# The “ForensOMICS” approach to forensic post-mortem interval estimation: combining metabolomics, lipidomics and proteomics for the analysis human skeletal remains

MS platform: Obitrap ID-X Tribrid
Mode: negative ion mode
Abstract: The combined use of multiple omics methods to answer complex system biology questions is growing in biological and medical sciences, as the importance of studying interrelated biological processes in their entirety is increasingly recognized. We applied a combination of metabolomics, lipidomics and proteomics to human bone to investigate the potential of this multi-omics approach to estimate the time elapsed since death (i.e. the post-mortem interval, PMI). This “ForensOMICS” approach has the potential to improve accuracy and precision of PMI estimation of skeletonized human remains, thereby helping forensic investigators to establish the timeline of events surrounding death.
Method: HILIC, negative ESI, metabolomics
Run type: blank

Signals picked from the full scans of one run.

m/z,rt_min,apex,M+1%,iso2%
425.123,10.74,6.3e4,-,-
219.963,10.74,2.2e4,-,-
268.130,10.74,1.2e4,-,-
453.173,10.74,7.3e3,-,-
290.978,10.75,8.5e3,-,-
124.040,10.75,6.7e4,-,-
142.982,10.75,6.3e4,-,-
173.408,10.75,1.1e4,-,-
490.900,10.76,1.1e4,-,-
118.927,10.76,7.6e3,-,-
335.128,10.77,8.5e3,-,-
122.025,10.78,3.5e4,-,-
119.035,10.78,2.5e4,-,-
220.966,10.79,2.8e4,-,-
326.930,10.79,8.0e3,-,-
173.118,10.79,7.8e3,-,-
103.004,10.80,4.7e4,-,-
173.406,10.80,1.1e4,-,-
218.950,10.80,8.4e3,-,-
142.982,10.80,5.6e4,-,-
311.080,10.80,1.2e4,-,-
366.123,10.80,1.0e4,-,-
142.982,10.82,5.3e4,-,-
288.953,10.83,4.5e4,-,-
276.932,10.84,1.5e4,-,-
197.994,10.84,1.5e4,-,-
287.125,10.84,9.9e3,-,-
239.059,10.84,7.7e3,-,-
119.035,10.85,2.5e4,-,-
523.208,10.85,1.3e4,-,-
555.007,10.85,8.6e3,-,-
386.130,10.86,7.3e3,-,-
341.109,10.86,1.4e4,-,-
164.957,10.87,9.8e3,-,-
377.086,10.87,9.2e3,-,-
189.040,10.87,1.2e4,-,-
404.104,10.88,3.1e4,21,-
455.102,10.88,2.6e4,24,-
558.871,10.88,8.0e3,-,-
239.129,10.89,7.2e3,-,-
523.089,10.89,1.2e4,-,-
267.036,10.91,1.7e4,-,-
173.407,10.91,1.1e4,-,-
154.947,10.92,3.0e4,-,-
352.107,10.92,2.3e4,-,-
242.103,10.92,8.1e3,-,-
186.077,10.92,9.8e3,-,-
469.161,10.93,1.3e4,-,-
232.944,10.93,7.9e3,-,-
252.063,10.93,7.3e3,-,-
254.926,10.93,7.3e3,-,-
122.025,10.93,4.2e4,-,-
337.906,10.95,1.0e4,-,-
300.076,10.96,1.2e4,-,-
479.170,10.97,1.8e4,-,-
327.254,10.98,7.3e3,-,-
121.030,10.99,2.6e4,-,-
286.937,10.99,1.4e4,-,-
305.943,10.99,7.2e3,-,-
356.908,11.00,7.2e3,-,-
212.989,11.00,1.8e4,-,-
112.990,11.00,1.5e4,-,-
280.942,11.01,2.5e4,-,-
122.025,11.01,3.3e4,-,-
200.963,11.01,1.3e4,-,-
279.000,11.02,2.2e4,-,-
285.065,11.02,7.5e3,-,-
320.047,11.03,3.2e4,-,-
190.973,11.03,3.2e4,-,-
250.981,11.03,2.3e4,-,-
416.917,11.03,7.9e3,-,-
258.960,11.04,2.0e4,-,-
337.096,11.04,1.4e4,-,-
243.999,11.04,1.1e4,-,-
348.929,11.04,1.5e4,-,-
382.136,11.04,1.3e4,-,-
261.010,11.05,1.1e4,-,-
122.025,11.07,3.8e4,-,-
147.030,11.07,2.0e4,-,-
406.165,11.07,1.3e4,-,-
116.934,11.07,1.0e4,-,-
477.202,11.07,8.8e3,-,-
225.062,11.07,2.3e4,-,-
238.932,11.07,7.5e3,-,-
173.957,11.08,3.2e4,-,-
302.966,11.08,1.7e4,-,-
274.078,11.08,1.6e4,-,-
496.161,11.08,1.2e4,-,-
594.245,11.09,9.3e3,-,-
409.136,11.10,8.0e3,-,-
431.149,11.10,1.4e4,-,-
146.046,11.11,2.5e4,-,-
224.989,11.11,8.4e3,-,-
355.978,11.12,3.9e4,-,-
221.031,11.12,2.3e4,-,-
391.908,11.12,1.5e4,-,-
295.085,11.12,1.7e4,-,-
199.043,11.12,1.2e4,-,-
161.914,11.12,8.8e3,-,-
268.996,11.13,9.9e3,-,-
